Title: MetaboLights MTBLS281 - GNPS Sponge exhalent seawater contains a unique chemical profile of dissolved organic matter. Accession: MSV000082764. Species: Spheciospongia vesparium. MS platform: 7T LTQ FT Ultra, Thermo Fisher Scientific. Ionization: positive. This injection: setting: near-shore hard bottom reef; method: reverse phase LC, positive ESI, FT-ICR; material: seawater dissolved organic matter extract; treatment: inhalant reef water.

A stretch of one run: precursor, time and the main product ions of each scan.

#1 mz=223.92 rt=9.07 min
|mass/charge|I(rel) [%]|
|:-:|:-:|
|162.9950|11|
|164.0571|13|
|168.0118|66|
|177.0642|11|
|178.0595|23|
|179.0683|10|
|195.0730|11|
|196.0363|12|
|205.0520|75|
|206.1057|100|

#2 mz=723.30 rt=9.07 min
|mass/charge|I(rel) [%]|
|:-:|:-:|
|643.1854|5|
|669.1330|9|
|679.1266|16|
|687.1414|18|
|691.1115|6|
|693.4749|5|
|704.2494|15|
|705.1087|100|
|706.1335|12|
|713.9739|7|

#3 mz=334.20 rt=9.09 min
|mass/charge|I(rel) [%]|
|:-:|:-:|
|274.1612|4|
|288.1958|6|
|290.2522|10|
|298.1252|5|
|316.1378|100|
|317.0069|8|
|334.1958|22|

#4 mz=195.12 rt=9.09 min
|mass/charge|I(rel) [%]|
|:-:|:-:|
|148.0349|30|
|149.0878|26|
|166.0655|7|
|167.0655|8|
|175.9109|65|
|176.9751|100|
|178.0419|4|

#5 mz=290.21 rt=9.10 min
|mass/charge|I(rel) [%]|
|:-:|:-:|
|216.1121|40|
|230.1375|11|
|244.1578|12|
|246.1345|13|
|247.1099|5|
|258.1776|5|
|261.2119|5|
|262.0991|6|
|272.1289|100|
|273.0295|25|

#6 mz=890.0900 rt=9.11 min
|mass/charge|I(rel) [%]|
|:-:|:-:|
|746.5413|18|
|773.3192|15|
|809.4783|20|
|830.1915|21|
|845.1791|39|
|853.4694|18|
|854.3067|14|
|859.2883|13|
|871.0684|100|
|871.9267|88|

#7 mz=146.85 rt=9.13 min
|mass/charge|I(rel) [%]|
|:-:|:-:|
|100.0231|23|
|101.9990|11|
|102.8919|11|
|105.0519|20|
|105.9264|20|
|118.0627|37|
|119.0814|56|
|120.0650|10|
|127.8872|100|
|128.8989|78|

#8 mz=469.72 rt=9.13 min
|mass/charge|I(rel) [%]|
|:-:|:-:|
|408.2864|9|
|423.1860|9|
|424.1271|13|
|425.2139|17|
|426.2039|12|
|433.1434|16|
|434.2412|18|
|451.0976|100|
|452.1721|96|
|453.1062|8|

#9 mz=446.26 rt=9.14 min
|mass/charge|I(rel) [%]|
|:-:|:-:|
|384.1113|5|
|400.1618|5|
|401.2538|5|
|402.1973|11|
|410.2331|8|
|411.1618|9|
|413.9429|5|
|427.1197|5|
|428.1188|50|
|429.0720|100|

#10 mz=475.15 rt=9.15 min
|mass/charge|I(rel) [%]|
|:-:|:-:|
|412.3226|10|
|413.2218|12|
|429.0892|35|
|430.1793|16|
|431.1927|12|
|438.2176|8|
|439.0652|16|
|456.2155|68|
|457.0987|100|
|458.1945|27|

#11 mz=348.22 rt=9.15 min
|mass/charge|I(rel) [%]|
|:-:|:-:|
|234.1719|12|
|286.2092|8|
|288.1690|8|
|302.0924|14|
|303.1882|7|
|304.0965|18|
|312.2216|12|
|329.1333|7|
|330.2014|100|
|331.0960|35|

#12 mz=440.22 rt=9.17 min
|mass/charge|I(rel) [%]|
|:-:|:-:|
|220.1109|19|
|276.1873|27|
|334.1971|37|
|396.2039|15|
|404.2096|16|
|410.1788|39|
|411.2033|10|
|421.3167|23|
|422.1761|100|
|423.1883|28|

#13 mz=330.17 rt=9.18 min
|mass/charge|I(rel) [%]|
|:-:|:-:|
|270.1592|17|
|284.1653|6|
|294.1359|7|
|312.0893|100|
|313.0365|10|
|330.1689|21|

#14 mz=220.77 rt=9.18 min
|mass/charge|I(rel) [%]|
|:-:|:-:|
|174.9842|15|
|175.9583|19|
|177.0319|23|
|177.9986|15|
|178.9897|17|
|192.0675|22|
|193.0939|23|
|202.0122|85|
|203.0786|100|
|204.0680|13|

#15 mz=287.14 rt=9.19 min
|mass/charge|I(rel) [%]|
|:-:|:-:|
|241.0207|7|
|243.1146|23|
|259.0817|4|
|268.2523|7|
|269.0784|30|
|270.0965|100|

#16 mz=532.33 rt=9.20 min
|mass/charge|I(rel) [%]|
|:-:|:-:|
|370.2808|100|
|371.4171|20|
|400.2752|22|
|401.2683|9|
|430.2662|37|
|431.3598|10|
|496.2928|10|
|514.1462|53|
|515.0318|27|
|532.3229|9|

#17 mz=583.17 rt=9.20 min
|mass/charge|I(rel) [%]|
|:-:|:-:|
|520.1485|9|
|537.1013|11|
|538.3660|17|
|539.2538|15|
|546.7189|6|
|547.2958|14|
|564.1710|40|
|565.2223|100|
|566.0900|17|
|573.4438|7|

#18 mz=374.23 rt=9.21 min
|mass/charge|I(rel) [%]|
|:-:|:-:|
|312.1729|12|
|328.0529|12|
|329.1440|8|
|330.2109|49|
|331.1420|13|
|338.0959|14|
|339.0135|11|
|355.3239|18|
|356.1721|100|
|357.1707|44|

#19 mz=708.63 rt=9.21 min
|mass/charge|I(rel) [%]|
|:-:|:-:|
|646.2742|13|
|663.3244|8|
|664.2574|16|
|665.3318|11|
|672.2115|23|
|672.9982|30|
|676.4914|10|
|690.2219|100|
|691.0891|58|
|699.5590|11|

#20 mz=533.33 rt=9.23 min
|mass/charge|I(rel) [%]|
|:-:|:-:|
|370.2871|100|
|371.2832|96|
|372.3174|14|
|400.2410|26|
|401.2723|24|
|430.3003|37|
|431.3681|33|
|515.1785|73|
|516.1952|34|
|533.3243|12|

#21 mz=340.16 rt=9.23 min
|mass/charge|I(rel) [%]|
|:-:|:-:|
|208.1359|58|
|250.0937|58|
|278.1370|6|
|280.1251|41|
|294.0475|11|
|296.1216|9|
|304.1897|9|
|321.2188|10|
|322.1261|100|
|323.1067|19|

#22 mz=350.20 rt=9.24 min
|mass/charge|I(rel) [%]|
|:-:|:-:|
|178.0702|11|
|220.1231|81|
|221.0833|12|
|290.1939|10|
|304.0943|12|
|306.1951|30|
|314.0963|14|
|331.1913|9|
|332.0509|100|
|333.0641|24|

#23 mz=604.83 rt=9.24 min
|mass/charge|I(rel) [%]|
|:-:|:-:|
|532.1622|6|
|542.1627|10|
|543.1619|6|
|560.3474|21|
|561.2307|12|
|568.2784|16|
|569.1348|20|
|573.2985|6|
|586.1679|95|
|587.1521|100|

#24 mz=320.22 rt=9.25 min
|mass/charge|I(rel) [%]|
|:-:|:-:|
|258.1821|5|
|260.1782|11|
|274.1002|14|
|275.0752|7|
|276.1225|17|
|284.1082|8|
|288.0778|7|
|292.1946|5|
|302.0881|100|
|303.0354|16|

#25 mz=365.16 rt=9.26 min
|mass/charge|I(rel) [%]|
|:-:|:-:|
|303.1645|6|
|305.1508|7|
|319.0893|12|
|320.2597|9|
|321.2236|12|
|329.1451|14|
|333.1164|8|
|346.1300|42|
|347.0919|100|
|348.1879|17|

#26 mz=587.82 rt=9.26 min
|mass/charge|I(rel) [%]|
|:-:|:-:|
|526.3176|21|
|542.2520|11|
|543.1148|13|
|544.1771|25|
|551.1440|31|
|552.1694|26|
|555.9904|12|
|569.1702|100|
|570.1763|98|
|571.0037|11|

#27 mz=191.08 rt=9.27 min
|mass/charge|I(rel) [%]|
|:-:|:-:|
|135.0784|5|
|145.1545|19|
|147.0535|21|
|148.0737|6|
|148.9437|27|
|149.8774|45|
|159.0167|5|
|162.9751|47|
|173.0376|100|
|174.0688|23|

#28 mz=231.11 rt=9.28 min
|mass/charge|I(rel) [%]|
|:-:|:-:|
|171.0438|7|
|172.1398|4|
|185.0089|14|
|187.0268|33|
|189.0375|4|
|198.0704|6|
|202.9450|13|
|213.0743|100|
|216.0567|29|

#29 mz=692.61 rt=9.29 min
|mass/charge|I(rel) [%]|
|:-:|:-:|
|594.3885|6|
|630.1818|11|
|643.3230|5|
|648.1743|23|
|656.1278|9|
|657.1152|11|
|660.4212|6|
|673.6971|5|
|674.2339|100|
|675.2207|60|

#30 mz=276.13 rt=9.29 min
|mass/charge|I(rel) [%]|
|:-:|:-:|
|213.0074|10|
|216.0687|9|
|229.1914|9|
|230.1781|16|
|232.1180|15|
|240.1204|5|
|248.2476|6|
|257.1064|7|
|258.0732|100|
|258.9817|21|
